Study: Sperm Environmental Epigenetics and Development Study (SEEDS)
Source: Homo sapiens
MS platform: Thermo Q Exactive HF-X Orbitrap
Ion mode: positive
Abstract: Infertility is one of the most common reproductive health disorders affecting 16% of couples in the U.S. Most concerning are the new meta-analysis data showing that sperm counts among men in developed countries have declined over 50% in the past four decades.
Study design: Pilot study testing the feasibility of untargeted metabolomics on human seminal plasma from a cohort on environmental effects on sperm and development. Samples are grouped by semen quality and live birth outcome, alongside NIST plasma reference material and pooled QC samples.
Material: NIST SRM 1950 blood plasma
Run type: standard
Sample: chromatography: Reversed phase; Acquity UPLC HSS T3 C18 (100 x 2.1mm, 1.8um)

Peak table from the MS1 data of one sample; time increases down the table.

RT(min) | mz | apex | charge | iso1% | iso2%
17.38 | 225.035 | 4.0e5 | - | - | -
17.38 | 272.295 | 3.8e5 | - | - | -
17.40 | 185.115 | 4.3e6 | - | - | -
17.40 | 569.454 | 1.9e6 | - | - | -
17.40 | 87.081 | 1.5e6 | - | - | -
17.40 | 185.042 | 1.4e6 | - | - | -
17.40 | 281.048 | 1.4e6 | - | - | -
17.40 | 171.063 | 1.3e6 | - | - | -
17.40 | 207.099 | 9.9e5 | - | - | -
17.40 | 209.115 | 7.2e5 | - | - | -
17.40 | 685.436 | 5.3e5 | - | - | -
17.40 | 203.053 | 5.3e5 | - | - | -
17.40 | 209.009 | 5.1e5 | - | - | -
17.40 | 352.984 | 4.3e5 | - | - | -
17.43 | 183.063 | 1.1e6 | - | - | -
17.43 | 87.083 | 6.7e5 | - | - | -
17.43 | 85.065 | 5.2e5 | - | - | -
17.43 | 229.105 | 4.1e5 | - | - | -
17.46 | 79.021 | 5.0e5 | - | - | -
17.46 | 131.118 | 4.5e5 | - | - | -
17.46 | 124.930 | 4.0e5 | - | - | -
17.48 | 170.057 | 1.3e6 | - | - | -
17.48 | 154.084 | 1.1e6 | - | - | -
17.48 | 174.128 | 5.3e5 | - | - | -
17.48 | 154.123 | 3.9e5 | - | - | -
17.48 | 345.990 | 3.4e5 | - | - | -
17.54 | 195.063 | 6.5e5 | - | - | -
17.54 | 132.978 | 3.5e5 | - | - | -
17.56 | 161.128 | 1.1e6 | - | - | -
17.56 | 153.052 | 8.8e5 | - | - | -
17.56 | 199.180 | 4.7e5 | - | - | -
17.56 | 162.128 | 4.3e5 | - | - | -
17.59 | 167.988 | 5.9e6 | - | - | -
17.59 | 157.047 | 1.3e6 | - | - | -
17.59 | 106.086 | 1.2e6 | - | - | -
17.59 | 211.130 | 6.1e5 | - | - | -
17.59 | 130.123 | 4.9e5 | - | - | -
17.62 | 122.985 | 7.4e6 | - | - | -
17.62 | 158.964 | 3.6e6 | - | - | -
17.62 | 581.454 | 1.6e6 | 1 | 53 | -
17.62 | 159.951 | 9.7e5 | - | - | -
17.62 | 89.951 | 5.2e5 | - | - | -
17.62 | 91.095 | 5.2e5 | - | - | -
17.62 | 127.075 | 5.1e5 | - | - | -
17.62 | 165.006 | 5.0e5 | - | - | -
17.62 | 156.001 | 4.8e5 | - | - | -
17.62 | 163.013 | 4.1e5 | - | - | -
17.62 | 300.217 | 4.0e5 | - | - | -
17.62 | 167.107 | 3.6e5 | - | - | -
17.64 | 122.058 | 1.5e6 | - | - | -
17.64 | 142.086 | 4.2e5 | - | - | -
17.67 | 727.575 | 2.2e6 | - | - | -
17.67 | 197.078 | 1.4e6 | - | - | -
17.67 | 187.094 | 1.2e6 | - | - | -
17.67 | 213.073 | 6.6e5 | - | - | -
17.67 | 115.037 | 5.4e5 | - | - | -
17.67 | 120.995 | 4.8e5 | - | - | -
17.67 | 147.975 | 4.7e5 | - | - | -
17.67 | 99.042 | 4.0e5 | - | - | -
17.67 | 196.003 | 3.6e5 | - | - | -
17.69 | 447.345 | 3.1e6 | 1 | 30 | -
17.69 | 754.539 | 2.2e6 | - | - | -
17.69 | 158.952 | 2.0e6 | - | - | -
17.69 | 158.953 | 1.4e6 | - | - | -
17.69 | 120.977 | 9.0e5 | - | - | -
17.69 | 249.110 | 6.9e5 | - | - | -
17.69 | 170.096 | 5.6e5 | - | - | -
17.69 | 213.146 | 5.1e5 | - | - | -
17.69 | 161.024 | 5.0e5 | - | - | -
17.69 | 218.108 | 4.7e5 | - | - | -
17.69 | 129.102 | 4.6e5 | - | - | -
17.69 | 131.995 | 4.1e5 | - | - | -
17.69 | 138.091 | 3.7e5 | - | - | -
17.69 | 155.105 | 3.4e5 | - | - | -
17.72 | 731.542 | 3.7e6 | - | - | -
17.72 | 166.988 | 1.8e6 | - | - | -
17.72 | 166.981 | 1.7e6 | - | - | -
17.72 | 275.162 | 1.4e6 | - | - | -
17.72 | 169.047 | 9.5e5 | - | - | -
17.72 | 202.946 | 4.5e5 | - | - | -
17.72 | 158.096 | 4.4e5 | - | - | -
17.72 | 203.993 | 4.2e5 | - | - | -
17.72 | 180.989 | 3.8e5 | - | - | -
17.72 | 139.037 | 3.3e5 | - | - | -
17.75 | 113.071 | 5.0e5 | - | - | -
17.77 | 156.956 | 5.6e6 | - | - | -
17.77 | 485.360 | 3.2e6 | - | - | -
17.77 | 188.982 | 2.3e6 | - | - | -
17.77 | 141.052 | 2.0e6 | - | - | -
17.77 | 197.115 | 1.1e6 | - | - | -
17.77 | 211.094 | 1.1e6 | - | - | -
17.77 | 168.977 | 9.6e5 | - | - | -
17.77 | 371.989 | 5.1e5 | - | - | -
17.77 | 190.979 | 5.1e5 | - | - | -
17.77 | 179.104 | 5.1e5 | - | - | -
17.77 | 356.207 | 4.9e5 | - | - | -
17.77 | 199.006 | 4.9e5 | - | - | -
17.77 | 141.091 | 4.6e5 | - | - | -
17.77 | 193.120 | 4.1e5 | - | - | -
17.80 | 167.988 | 6.4e6 | - | - | -
17.80 | 253.141 | 8.1e5 | - | - | -
17.80 | 110.058 | 6.1e5 | - | - | -
17.80 | 299.977 | 5.5e5 | - | - | -
17.80 | 160.133 | 5.3e5 | - | - | -
17.80 | 127.980 | 4.2e5 | - | - | -
17.80 | 107.962 | 4.2e5 | - | - | -
17.80 | 275.999 | 3.8e5 | - | - | -
17.80 | 198.973 | 3.2e5 | - | - | -
17.83 | 778.536 | 5.2e6 | 1 | 54 | -
17.85 | 184.073 | 8.3e6 | - | - | -
17.85 | 380.250 | 6.5e6 | - | - | -
17.85 | 396.264 | 5.8e6 | - | - | -
17.85 | 379.250 | 5.2e6 | - | - | -
17.85 | 396.763 | 4.7e6 | - | - | -
17.88 | 780.555 | 5.6e6 | 1 | 51 | 13
17.88 | 802.536 | 3.0e6 | 1 | 44 | -
17.88 | 419.239 | 1.0e6 | - | - | -
17.90 | 405.740 | 7.6e5 | - | - | -
17.93 | 806.570 | 7.9e6 | 1 | 48 | -
17.93 | 162.006 | 1.6e6 | - | - | -
17.93 | 193.996 | 7.5e5 | - | - | -
17.93 | 142.123 | 5.9e5 | - | - | -
17.93 | 197.983 | 5.7e5 | - | - | -
17.93 | 393.209 | 4.3e5 | - | - | -
17.93 | 233.078 | 4.2e5 | - | - | -
17.96 | 420.247 | 3.9e6 | - | - | -
17.96 | 168.986 | 3.7e6 | - | - | -
17.96 | 419.748 | 3.1e6 | - | - | -
17.96 | 502.329 | 2.2e6 | - | - | -
17.96 | 166.981 | 2.0e6 | - | - | -
17.98 | 120.983 | 7.3e5 | - | - | -
17.98 | 135.102 | 4.0e5 | - | - | -
18.01 | 185.079 | 1.3e6 | - | - | -
18.01 | 125.096 | 4.1e5 | - | - | -
18.01 | 129.102 | 3.3e5 | - | - | -
18.03 | 234.972 | 1.8e6 | - | - | -
18.03 | 167.979 | 1.1e6 | - | - | -
18.03 | 125.057 | 4.4e5 | - | - | -
18.03 | 120.995 | 4.3e5 | - | - | -
18.03 | 167.120 | 4.3e5 | - | - | -
18.03 | 161.024 | 4.2e5 | - | - | -
18.03 | 114.128 | 4.0e5 | - | - | -
18.03 | 158.097 | 4.0e5 | - | - | -
18.03 | 223.064 | 3.8e5 | - | - | -
18.03 | 116.964 | 3.4e5 | - | - | -
18.09 | 81.053 | 3.6e5 | - | - | -
18.11 | 717.591 | 2.5e6 | - | - | -
18.11 | 352.010 | 5.8e5 | - | - | -
18.11 | 87.083 | 5.6e5 | - | - | -
18.11 | 171.981 | 3.7e5 | - | - | -
18.11 | 325.984 | 3.5e5 | - | - | -
18.14 | 420.247 | 8.0e6 | - | - | -
18.14 | 419.748 | 7.2e6 | - | - | -
18.14 | 361.167 | 4.5e6 | - | - | -
18.14 | 418.748 | 3.6e6 | - | - | -
18.14 | 812.032 | 1.6e6 | - | - | -
18.16 | 478.329 | 7.5e6 | 1 | 25 | -
18.19 | 407.748 | 8.4e6 | - | - | -
18.19 | 337.167 | 5.4e6 | 1 | 21 | 39
18.19 | 84.283 | 4.8e6 | - | - | -
18.19 | 406.748 | 4.3e6 | - | - | -
18.19 | 338.165 | 1.8e6 | - | - | -
18.19 | 335.166 | 7.8e5 | - | - | -
18.19 | 832.586 | 7.0e5 | - | - | -
18.26 | 830.568 | 8.5e6 | - | - | -
18.26 | 433.255 | 2.6e6 | 2 | 61 | -
18.26 | 432.756 | 1.8e6 | - | - | -
18.26 | 227.125 | 6.3e5 | - | - | -
18.26 | 272.951 | 5.6e5 | - | - | -
18.26 | 161.993 | 5.3e5 | - | - | -
18.26 | 127.980 | 5.0e5 | - | - | -
18.26 | 155.032 | 4.3e5 | - | - | -
18.32 | 504.345 | 3.4e6 | - | - | -
18.32 | 275.999 | 4.4e5 | - | - | -
18.32 | 228.004 | 4.0e5 | - | - | -
18.34 | 87.174 | 1.6e6 | - | - | -
18.34 | 812.544 | 1.0e6 | 2 | 140 | -
18.34 | 87.286 | 6.9e5 | - | - | -
18.34 | 87.175 | 6.2e5 | - | - | -
18.34 | 215.053 | 4.0e5 | - | - | -
18.37 | 421.255 | 5.2e6 | 2 | 51 | -
18.37 | 420.756 | 4.1e6 | - | - | -
18.37 | 363.183 | 2.2e6 | - | - | -
18.37 | 419.756 | 2.0e6 | 2 | 60 | -
18.37 | 144.959 | 4.3e5 | - | - | -
18.37 | 211.130 | 4.1e5 | - | - | -
18.39 | 122.985 | 6.7e6 | - | - | -
18.39 | 478.329 | 3.5e6 | - | - | -
18.39 | 339.963 | 4.1e5 | - | - | -
18.39 | 99.042 | 4.0e5 | - | - | -
18.42 | 766.575 | 8.3e6 | 1 | 48 | -
18.42 | 225.035 | 4.7e5 | - | - | -
18.42 | 74.068 | 4.4e5 | - | - | -
18.45 | 788.557 | 9.0e6 | 1 | 47 | -
18.45 | 753.589 | 6.1e6 | 1 | 45 | -
18.45 | 796.586 | 4.9e6 | - | - | -
18.45 | 834.603 | 2.1e6 | - | - | -
18.45 | 89.616 | 1.1e6 | - | - | -
18.45 | 413.266 | 9.6e5 | - | - | -
18.45 | 152.007 | 5.1e5 | - | - | -
